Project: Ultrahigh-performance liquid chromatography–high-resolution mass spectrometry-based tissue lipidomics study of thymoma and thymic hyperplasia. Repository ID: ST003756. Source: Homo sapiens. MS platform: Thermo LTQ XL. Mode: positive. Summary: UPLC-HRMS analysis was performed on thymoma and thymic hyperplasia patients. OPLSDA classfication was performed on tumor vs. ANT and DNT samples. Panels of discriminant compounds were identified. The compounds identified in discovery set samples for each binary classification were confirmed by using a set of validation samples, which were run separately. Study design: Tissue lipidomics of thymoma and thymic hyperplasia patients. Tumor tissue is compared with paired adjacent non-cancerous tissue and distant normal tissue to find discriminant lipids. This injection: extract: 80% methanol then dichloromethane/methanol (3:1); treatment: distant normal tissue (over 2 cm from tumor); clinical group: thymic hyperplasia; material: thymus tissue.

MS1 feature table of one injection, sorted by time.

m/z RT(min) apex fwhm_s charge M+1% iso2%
196.811 0.16 3.9e3 17 - - -
132.101 0.26 6.2e4 9 - - -
121.122 0.34 5.2e4 5 - - -
111.091 0.38 7.0e4 12 - - -
121.122 0.46 5.9e4 7 - - -
384.346 0.46 5.7e4 7 1 14 -
145.170 0.46 2.7e4 7 - - -
555.333 0.48 1.5e4 4 - - -
599.359 0.48 1.1e4 7 - - -
533.321 0.49 1.1e4 7 - - -
636.395 0.49 9.5e3 7 2 51 -
592.369 0.49 9.2e3 6 - - -
614.382 0.49 8.4e3 4 - - -
511.307 0.49 6.6e3 4 - - -
229.154 0.51 6.1e4 6 - - -
106.085 0.51 3.3e4 6 - - -
196.813 0.51 2.6e4 6 - - -
564.356 0.51 2.2e4 6 - - -
122.080 0.51 2.1e4 6 - - -
608.381 0.51 1.5e4 6 - - -
533.339 0.51 6.0e3 6 - - -
476.304 0.53 6.8e4 6 1 27 -
155.054 0.53 4.2e4 5 - - -
352.896 0.53 4.1e4 5 - - -
520.329 0.53 3.8e4 6 1 18 -
146.117 0.53 3.8e4 5 - - -
566.885 0.53 3.7e4 5 - - -
105.103 0.53 3.0e4 5 - - -
345.271 0.53 2.9e4 4 - - -
525.284 0.53 2.2e4 5 - - -
226.952 0.53 2.2e4 4 - - -
232.154 0.53 2.0e4 5 - - -
358.200 0.53 1.7e4 6 - - -
120.101 0.53 1.7e4 4 - - -
194.138 0.53 1.5e4 5 - - -
127.072 0.53 1.4e4 5 - - -
202.180 0.53 1.3e4 6 - - -
241.154 0.53 1.3e4 5 - - -
169.985 0.53 1.3e4 5 - - -
453.212 0.53 1.3e4 7 - - -
148.004 0.53 1.1e4 5 - - -
173.078 0.54 5.9e4 4 - - -
166.122 0.54 4.6e4 5 - - -
362.925 0.54 4.3e4 4 - - -
126.021 0.54 4.1e4 6 - - -
481.259 0.54 4.1e4 5 - - -
256.175 0.54 3.8e4 4 - - -
582.859 0.54 3.1e4 4 - - -
292.180 0.54 3.0e4 5 - - -
368.869 0.54 2.2e4 4 - - -
239.149 0.54 2.2e4 4 - - -
569.311 0.54 1.8e4 5 - - -
541.259 0.54 1.7e4 4 - - -
136.061 0.54 1.6e4 6 - - -
198.127 0.54 1.6e4 4 - - -
702.859 0.54 1.6e4 3 - - -
254.114 0.54 1.6e4 4 - - -
213.109 0.54 1.6e4 4 - - -
488.869 0.54 1.5e4 5 - - -
246.170 0.54 1.5e4 6 - - -
403.200 0.54 1.3e4 4 - - -
504.843 0.54 1.1e4 4 - - -
160.133 0.54 9.2e3 6 - - -
284.909 0.54 9.1e3 4 - - -
365.156 0.56 5.8e4 6 - - -
409.181 0.56 5.2e4 5 - - -
306.263 0.56 3.7e4 4 - - -
446.891 0.56 3.3e4 5 - - -
453.206 0.56 3.2e4 6 - - -
497.233 0.56 3.0e4 4 - - -
290.211 0.56 3.0e4 4 - - -
176.936 0.56 2.7e4 5 - - -
226.951 0.56 2.4e4 7 - - -
155.078 0.56 2.2e4 4 - - -
462.858 0.56 2.1e4 5 - - -
277.104 0.56 2.0e4 5 - - -
365.161 0.56 2.0e4 5 - - -
236.162 0.56 2.0e4 4 - - -
447.261 0.56 1.9e4 4 - - -
378.898 0.56 1.6e4 4 - - -
520.337 0.56 1.6e4 7 - - -
154.058 0.56 1.5e4 5 - - -
129.102 0.56 1.2e4 5 - - -
331.208 0.56 1.2e4 4 - - -
194.114 0.56 1.2e4 4 - - -
245.135 0.56 1.1e4 4 - - -
143.048 0.56 9.6e3 5 - - -
1142.272 0.56 7.3e3 7 - - -
120.065 0.57 5.4e4 5 - - -
190.911 0.57 5.0e4 5 - - -
150.058 0.57 4.6e4 6 - - -
182.081 0.57 4.4e4 7 - - -
321.130 0.57 3.9e4 4 - - -
196.810 0.57 3.3e4 13 - - -
186.148 0.57 3.1e4 4 - - -
172.133 0.57 2.9e4 5 - - -
334.294 0.57 2.7e4 5 - - -
342.153 0.57 2.6e4 4 - - -
188.175 0.57 2.5e4 6 - - -
216.195 0.57 2.4e4 4 - - -
268.180 0.57 1.6e4 4 - - -
326.885 0.57 1.6e4 4 - - -
242.925 0.57 1.5e4 4 - - -
229.141 0.57 1.4e4 4 - - -
228.149 0.57 1.3e4 4 - - -
150.091 0.57 1.2e4 4 - - -
541.211 0.57 1.2e4 6 - - -
133.060 0.57 9.9e3 8 - - -
165.102 0.57 9.8e3 4 - - -
196.889 0.57 7.9e3 4 - - -
169.076 0.57 6.3e3 8 - - -
133.096 0.59 4.6e4 6 - - -
250.178 0.59 4.3e4 4 - - -
106.950 0.59 3.4e4 4 - - -
106.049 0.59 3.2e4 5 - - -
476.261 0.59 2.5e4 4 - - -
158.117 0.59 2.3e4 4 - - -
205.097 0.59 1.8e4 7 - - -
105.041 0.59 1.7e4 7 - - -
251.185 0.59 1.6e4 4 - - -
631.297 0.59 1.6e4 4 - - -
438.202 0.59 1.5e4 4 - - -
146.165 0.59 1.3e4 13 - - -
259.238 0.59 1.1e4 5 - - -
513.293 0.59 1.1e4 4 - - -
210.170 0.59 1.1e4 4 - - -
197.100 0.59 1.0e4 9 - - -
391.287 0.59 8.2e3 6 - - -
114.091 0.59 5.6e3 13 - - -
243.207 0.60 4.0e4 4 - - -
273.254 0.60 3.9e4 4 - - -
244.191 0.60 2.7e4 4 - - -
266.152 0.60 2.5e4 5 - - -
230.175 0.60 1.7e4 5 - - -
270.316 0.60 1.5e4 4 - - -
530.231 0.60 9.6e3 4 - - -
527.308 0.60 9.5e3 5 - - -
245.128 0.62 6.4e4 6 - - -
148.060 0.62 5.0e4 7 - - -
432.221 0.62 4.3e4 7 - - -
659.329 0.62 3.9e4 4 - - -
823.361 0.62 3.5e4 4 1 44 -
541.323 0.62 2.1e4 5 - - -
794.763 0.62 1.6e4 7 - - -
156.077 0.62 1.5e4 13 - - -
224.186 0.62 1.2e4 4 - - -
617.805 0.62 1.0e4 8 - - -
710.456 0.63 7.1e4 5 1 37 -
274.297 0.63 6.3e4 7 2 32 -
274.247 0.63 5.5e4 7 - - -
460.256 0.63 4.9e4 7 - - -
818.407 0.63 4.8e4 5 1 48 -
460.280 0.63 3.6e4 8 - - -
851.409 0.63 3.3e4 5 - - -
433.253 0.63 2.5e4 5 - - -
296.255 0.63 2.1e4 5 - - -
189.097 0.63 1.8e4 16 - - -
242.212 0.63 1.6e4 6 - - -
519.319 0.63 1.6e4 4 - - -
460.235 0.63 1.4e4 7 - - -
235.190 0.63 1.3e4 4 - - -
260.258 0.63 1.1e4 4 - - -
163.133 0.63 9.0e3 4 - - -
241.332 0.63 8.7e3 4 - - -
258.206 0.63 8.5e3 6 - - -
274.831 0.63 7.8e3 5 - - -
504.257 0.63 7.4e3 6 - - -
198.702 0.63 7.2e3 9 - - -
196.812 0.64 3.9e4 6 - - -
476.274 0.64 3.6e4 5 - - -
283.741 0.64 3.3e4 17 - - -
434.250 0.64 2.3e4 8 - - -
406.350 0.64 2.2e4 7 - - -
275.261 0.64 2.1e4 5 3 41 -
108.060 0.64 2.0e4 6 - - -
483.247 0.64 1.5e4 6 - - -
192.138 0.64 1.4e4 5 - - -
536.331 0.64 1.3e4 4 - - -
252.217 0.64 1.2e4 9 - - -
474.282 0.64 1.2e4 13 - - -
196.892 0.64 9.1e3 5 - - -
196.732 0.64 8.3e3 28 - - -
272.960 0.64 7.0e3 5 - - -
384.307 0.64 6.2e3 6 - - -
524.452 0.64 5.5e3 7 - - -
851.393 0.66 4.0e4 6 1 73 -
555.523 0.66 2.6e4 5 - - -
244.263 0.66 2.5e4 6 - - -
437.199 0.66 2.4e4 8 - - -
478.318 0.66 2.0e4 6 - - -
198.687 0.66 1.9e4 5 - - -
492.269 0.66 1.8e4 6 - - -
455.174 0.66 1.6e4 7 - - -
616.416 0.66 1.6e4 4 - - -
270.317 0.66 1.2e4 5 - - -
529.324 0.66 1.1e4 9 - - -
291.242 0.66 1.1e4 7 - - -
115.068 0.66 1.0e4 9 - - -
274.603 0.66 9.8e3 5 - - -
534.279 0.66 8.8e3 4 - - -
